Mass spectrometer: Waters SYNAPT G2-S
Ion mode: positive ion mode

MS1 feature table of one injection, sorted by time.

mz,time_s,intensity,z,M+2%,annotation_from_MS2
132.045,54,2.9e3,-,-,
166.073,59,1.4e5,1,-,C6H8N5O+
231.145,59,3.6e4,-,-,
367.149,59,3.4e4,-,-,
262.129,59,1.7e4,1,-,
201.956,59,9.9e3,-,-,
149.046,59,9.5e3,-,-,
393.982,59,8.8e3,1,-,
153.041,59,6.5e3,-,-,
423.008,59,6.0e3,-,-,
389.131,59,5.6e3,1,-,
415.964,59,4.7e3,-,-,
124.051,59,4.1e3,-,-,
167.057,63,6.4e4,1,-,
235.119,63,2.0e4,-,-,
136.076,63,1.4e4,-,-,
146.082,63,1.2e4,-,-,
123.045,63,8.5e3,-,-,
110.036,63,8.4e3,-,-,
165.055,63,8.3e3,-,-,
119.050,63,7.8e3,-,-,
147.045,63,5.3e3,-,-,
325.053,63,4.9e3,-,-,
311.074,63,4.8e3,-,-,
202.119,63,4.7e3,-,-,
212.053,63,4.5e3,-,-,
180.052,63,3.7e3,-,-,
247.108,63,3.3e3,-,-,
248.150,63,3.2e3,-,-,
127.039,63,3.0e3,-,-,
215.139,63,2.8e3,-,-,
239.100,66,1.0e5,-,-,
160.108,66,6.4e4,-,-,
344.058,66,1.7e4,1,-,
194.043,66,9.8e3,-,-,
217.118,66,8.7e3,-,-,
101.060,66,6.3e3,-,-,
284.020,66,6.0e3,-,-,
157.097,66,6.0e3,-,-,
112.076,66,6.0e3,-,-,
100.076,66,5.5e3,-,-,
306.002,66,4.9e3,-,-,
216.033,66,4.7e3,-,-,
262.038,66,4.6e3,-,-,
199.108,66,4.5e3,-,-,
303.071,66,4.4e3,-,-,
171.113,66,4.3e3,-,-,
261.083,66,4.0e3,-,-,
204.135,66,3.4e3,-,-,
129.103,66,3.1e3,-,-,
367.063,66,3.0e3,-,-,
199.021,66,2.8e3,-,-,
204.064,66,2.8e3,-,-,
175.108,66,2.7e3,-,-,
231.084,71,5.8e4,1,-,
247.129,71,2.9e4,-,-,
118.087,71,1.3e4,-,-,
269.111,71,7.4e3,-,-,
273.976,71,5.0e3,-,-,
184.097,71,4.9e3,-,-,
112.051,71,3.3e3,-,-,
149.024,71,3.3e3,-,-,
230.012,71,2.8e3,-,-,
241.155,74,2.4e4,1,-,
170.093,74,1.6e4,-,-,
159.150,74,1.3e4,-,-,
245.161,74,1.2e4,-,-,
379.086,74,6.5e3,1,-,
125.024,74,6.4e3,-,-,
142.123,74,5.4e3,-,-,
384.187,74,4.8e3,-,-,
121.065,74,3.8e3,-,-,
357.104,74,2.8e3,1,-,
174.124,79,5.2e4,1,-,
253.116,79,1.8e4,1,-,
326.087,79,1.1e4,-,-,
144.066,79,5.8e3,-,-,
348.069,79,4.4e3,-,-,
126.092,79,4.2e3,-,-,
150.056,79,3.4e3,-,-,
154.050,83,1.4e4,-,-,
136.040,83,1.3e4,-,-,
276.144,83,1.1e4,-,-,
175.048,83,4.6e3,-,-,
343.063,83,4.0e3,-,-,
256.118,83,3.8e3,-,-,
229.155,87,1.3e5,-,-,
153.066,87,6.6e4,1,-,
114.067,87,3.8e4,-,-,
173.079,87,2.1e4,-,-,
261.098,87,9.9e3,1,-,
251.137,87,5.8e3,-,-,
186.056,87,2.8e3,-,-,
203.082,91,1.5e4,-,-,
407.115,91,1.4e4,-,-,
260.150,91,1.1e4,-,-,
218.139,91,9.7e3,-,-,
166.050,91,9.1e3,-,-,
221.092,91,7.5e3,-,-,
175.087,91,7.3e3,-,-,
130.066,91,5.3e3,-,-,
184.061,91,4.5e3,-,-,
157.077,91,4.0e3,-,-,
158.060,91,3.5e3,-,-,
142.087,91,3.3e3,-,-,
148.040,91,2.9e3,-,-,
136.062,94,2.4e4,-,-,
330.060,94,1.2e4,-,-,
257.113,94,1.0e4,-,-,
110.061,94,3.8e3,-,-,
190.018,94,3.4e3,-,-,
232.064,94,3.1e3,-,-,
262.165,99,4.1e4,-,-,
249.085,99,1.3e4,-,-,
227.103,99,6.7e3,-,-,
229.068,99,4.1e3,-,-,
139.051,99,3.8e3,-,-,
185.042,99,3.7e3,-,-,
271.093,99,3.2e3,-,-,
167.057,102,8.0e4,1,-,
303.095,102,5.7e4,-,-,
367.150,102,1.9e4,-,-,
239.101,102,1.5e4,1,-,
152.033,102,1.4e4,-,-,
381.079,102,1.1e4,-,-,
231.084,102,9.3e3,-,-,
153.041,102,5.0e3,-,-,
151.076,102,4.7e3,-,-,
171.088,102,3.3e3,-,-,
247.108,102,2.8e3,-,-,
120.081,107,2.0e5,-,-,
327.069,107,1.4e5,-,-,
121.029,107,1.3e5,-,-,
218.043,107,4.3e4,1,-,
151.038,107,2.4e4,-,-,
129.055,107,2.2e4,-,-,
103.055,107,2.2e4,-,-,
184.097,107,1.9e4,-,-,
279.134,107,1.6e4,-,-,
110.035,107,1.5e4,-,-,
118.087,107,1.3e4,-,-,
417.100,107,1.1e4,-,-,
256.118,107,9.5e3,-,-,
199.108,107,7.2e3,-,-,
195.112,107,6.5e3,-,-,
132.066,107,6.2e3,-,-,
211.109,107,6.1e3,-,-,
245.098,107,5.8e3,-,-,
138.092,107,5.0e3,-,-,
226.069,107,3.3e3,-,-,
288.145,107,3.2e3,-,-,
415.121,107,3.0e3,-,-,
349.051,107,2.8e3,-,-,
180.088,111,3.2e5,-,-,C7H10N5O+
247.129,111,9.8e4,1,-,
132.045,111,6.7e4,-,-,
201.124,111,5.3e4,-,-,
346.222,111,1.4e4,-,-,
282.119,111,1.4e4,-,-,
100.076,111,1.1e4,-,-,
269.111,111,1.1e4,-,-,
223.096,111,9.7e3,-,-,
255.084,111,9.4e3,-,-,
229.119,111,8.8e3,-,-,
240.123,111,8.2e3,-,-,
367.064,111,7.9e3,-,-,
267.134,111,6.6e3,-,-,
274.165,111,5.4e3,-,-,
254.102,111,5.2e3,-,-,
213.074,111,4.1e3,-,-,
310.128,111,4.1e3,-,-,
194.118,111,3.8e3,-,-,
165.055,111,3.8e3,-,-,
208.097,111,3.6e3,-,-,
207.111,116,3.2e5,-,-,
197.068,116,1.5e5,-,-,
126.092,116,1.0e5,-,-,
132.103,116,4.8e4,-,-,
304.150,116,2.8e4,-,-,
148.113,116,1.9e4,-,-,
275.110,116,1.8e4,1,-,
326.133,116,1.2e4,-,-,
237.124,116,8.3e3,-,-,
198.113,116,7.5e3,-,-,
255.134,116,6.1e3,-,-,
196.061,116,6.1e3,-,-,
136.040,116,5.2e3,-,-,
116.071,116,5.1e3,-,-,
213.123,116,4.8e3,-,-,
183.113,116,3.3e3,-,-,
181.073,119,1.0e6,1,-,
188.071,119,9.0e5,-,-,C11H10NO2+
146.061,119,4.1e5,-,-,
211.058,119,3.9e5,-,-,
144.081,119,1.5e5,-,-,
118.066,119,1.3e5,-,-,
290.160,119,7.1e4,1,-,
136.062,119,7.1e4,-,-,
170.060,119,5.8e4,-,-,
205.098,119,4.9e4,-,-,
316.176,119,4.0e4,-,-,
333.116,119,2.4e4,-,-,
132.081,119,2.3e4,-,-,
277.116,119,1.6e4,-,-,
115.055,119,1.5e4,-,-,
399.126,119,1.4e4,1,-,
196.096,119,1.2e4,-,-,
160.076,119,1.1e4,-,-,
387.162,119,1.1e4,-,-,
307.127,119,1.0e4,-,-,
344.206,119,7.6e3,-,-,
134.061,119,7.2e3,-,-,
251.102,119,5.9e3,-,-,
326.159,119,3.9e3,-,-,
190.050,123,1.2e5,-,-,
162.056,123,6.7e4,-,-,
295.129,123,5.9e4,-,-,
385.147,123,3.5e4,-,-,
153.055,123,2.3e4,-,-,
166.087,123,2.0e4,1,-,
235.108,123,1.7e4,-,-,
302.197,123,1.5e4,1,-,
147.045,123,1.3e4,-,-,
427.194,123,1.3e4,-,-,
258.077,123,1.2e4,-,-,
253.117,123,1.1e4,-,-,
288.181,123,1.1e4,-,-,
327.141,123,9.2e3,-,-,
195.065,123,7.4e3,-,-,
241.105,123,7.4e3,-,-,
150.056,123,6.6e3,-,-,
423.089,123,6.2e3,-,-,
350.086,123,6.0e3,-,-,
273.094,123,5.9e3,-,-,
409.111,123,5.5e3,-,-,
127.040,123,3.9e3,-,-,
441.172,123,3.9e3,-,-,
281.149,123,3.8e3,-,-,
279.094,123,3.6e3,-,-,
152.071,123,3.1e3,-,-,
112.051,123,3.0e3,-,-,
236.091,123,2.9e3,-,-,
317.121,128,1.0e5,-,-,
325.126,128,1.8e4,-,-,
393.079,128,1.7e4,-,-,
177.055,128,1.7e4,1,-,
297.143,128,8.4e3,-,-,
154.087,128,8.1e3,-,-,
272.093,128,7.9e3,-,-,
194.081,128,6.5e3,-,-,
212.091,128,6.1e3,-,-,
285.127,128,6.1e3,-,-,
403.157,128,6.1e3,-,-,
427.157,128,5.3e3,-,-,
379.099,128,5.3e3,-,-,
423.128,128,4.8e3,-,-,
119.050,128,4.4e3,-,-,
149.060,128,3.8e3,-,-,
193.050,128,3.3e3,-,-,
469.204,128,3.0e3,-,-,
341.086,128,2.7e3,-,-,
395.095,131,7.0e4,1,-,
197.129,131,3.7e4,-,-,
401.142,131,2.1e4,-,-,
219.063,131,1.7e4,-,-,
283.115,131,1.7e4,1,-,
381.115,131,1.6e4,1,-,
330.192,131,1.6e4,-,-,
429.209,131,1.4e4,-,-,
257.100,131,1.1e4,-,-,
371.167,131,1.1e4,-,-,
199.023,131,9.3e3,-,-,
263.102,131,9.0e3,-,-,
397.109,131,8.8e3,-,-,
192.066,131,7.8e3,-,-,
179.070,131,7.2e3,-,-,
137.060,131,7.1e3,-,-,
229.105,131,6.7e3,-,-,
227.126,131,6.5e3,-,-,
311.147,131,5.7e3,-,-,
192.104,131,5.1e3,-,-,
425.107,131,4.4e3,-,-,
174.055,131,3.9e3,-,-,
209.116,131,3.9e3,-,-,
207.101,131,3.6e3,-,-,
467.187,131,3.1e3,-,-,
251.090,131,2.7e3,-,-,
287.101,136,2.4e6,-,-,C13H16N2O4 [M+Na]+
263.139,136,4.3e4,-,-,
243.134,136,4.1e4,-,-,
383.131,136,2.4e4,1,-,
284.092,136,1.5e4,-,-,
309.083,136,1.2e4,-,-,
267.121,136,9.0e3,-,-,
226.109,136,8.5e3,-,-,
300.181,136,8.0e3,-,-,
225.072,136,7.2e3,-,-,
340.103,136,5.2e3,-,-,
331.135,136,3.3e3,-,-,
130.051,140,6.7e5,1,-,
265.118,140,4.2e5,-,-,
118.066,140,2.7e5,-,-,
136.076,140,9.3e4,-,-,C8H10NO+
129.067,140,8.7e4,-,-,
219.113,140,2.1e4,-,-,
123.045,140,1.8e4,-,-,
220.097,140,1.5e4,-,-,
102.056,140,1.1e4,-,-,
145.029,140,8.0e3,-,-,
180.066,140,6.1e3,-,-,
274.068,140,3.1e3,-,-,
255.103,140,2.9e3,-,-,
319.126,145,8.2e3,-,-,
311.074,145,7.3e3,-,-,
443.188,145,6.6e3,-,-,
326.196,145,6.1e3,-,-,
365.120,145,3.3e3,-,-,
339.106,145,3.3e3,-,-,
373.147,145,3.2e3,-,-,
302.196,148,7.3e4,1,-,
130.066,148,1.7e4,-,-,
239.089,148,1.2e4,-,-,
316.212,148,1.0e4,-,-,
427.193,148,7.4e3,-,-,
425.177,148,7.0e3,1,-,
285.130,148,4.4e3,-,-,
309.131,148,3.8e3,-,-,
411.162,152,2.7e4,-,-,
367.136,152,2.2e4,1,-,
191.106,152,5.6e3,-,-,
235.132,152,5.5e3,-,-,
269.136,152,5.0e3,-,-,
195.137,152,4.9e3,-,-,
297.144,152,3.8e3,-,-,
176.071,152,3.6e3,-,-,
345.152,152,3.6e3,-,-,
470.202,152,3.4e3,-,-,
492.184,152,2.7e3,-,-,
225.110,157,2.4e5,-,-,
369.152,157,2.0e5,1,-,
135.045,157,6.3e4,-,-,
237.074,157,2.1e4,-,-,
328.212,157,1.4e4,1,-,
260.186,157,9.4e3,-,-,
146.061,157,9.1e3,-,-,
149.097,157,8.8e3,-,-,
193.121,157,7.4e3,-,-,
489.194,157,5.8e3,-,-,
107.086,157,5.6e3,-,-,
107.050,157,5.5e3,-,-,
249.110,157,4.4e3,-,-,
167.107,157,3.8e3,-,-,
209.079,157,2.7e3,-,-,
374.085,160,6.0e4,1,-,
288.085,160,2.3e4,1,-,
241.105,160,1.1e4,-,-,
425.142,160,8.0e3,-,-,
334.092,160,6.5e3,-,-,
387.126,160,6.3e3,-,-,
330.227,160,4.3e3,-,-,
170.060,160,3.9e3,-,-,
413.266,160,3.1e3,-,-,
451.193,165,7.4e4,1,-,C21H32NaO9+
235.170,165,6.2e4,-,-,
199.022,165,2.4e4,-,-,
294.170,165,2.2e4,-,-,
177.128,165,2.0e4,-,-,
453.208,165,8.0e3,-,-,
251.126,165,7.3e3,-,-,
217.159,165,5.8e3,-,-,
317.156,165,5.2e3,-,-,
409.110,165,4.0e3,-,-,
429.211,169,1.4e4,1,-,
232.986,173,7.3e4,-,-,
344.207,173,9.1e3,-,-,
296.150,173,5.0e3,-,-,
279.132,177,1.9e5,-,-,
305.111,177,4.0e4,-,-,
403.157,177,3.5e4,1,-,
427.193,177,1.6e4,1,-,
399.126,177,1.3e4,-,-,
130.051,177,1.2e4,-,-,
316.212,177,8.5e3,-,-,
175.148,177,6.6e3,-,-,
129.067,177,5.2e3,-,-,
133.102,177,5.2e3,-,-,
137.060,177,4.9e3,-,-,
281.136,177,3.2e3,-,-,
307.115,177,3.2e3,-,-,
427.158,180,3.9e3,-,-,
357.152,180,2.9e3,-,-,
304.155,185,7.5e3,-,-,
381.115,185,3.8e3,-,-,
229.119,185,3.5e3,-,-,
405.114,185,3.3e3,-,-,
365.121,189,1.5e4,-,-,
191.071,189,6.3e3,-,-,C11H11O3+
284.186,194,3.7e4,-,-,
272.186,194,1.7e4,-,-,
463.157,194,1.7e4,1,-,
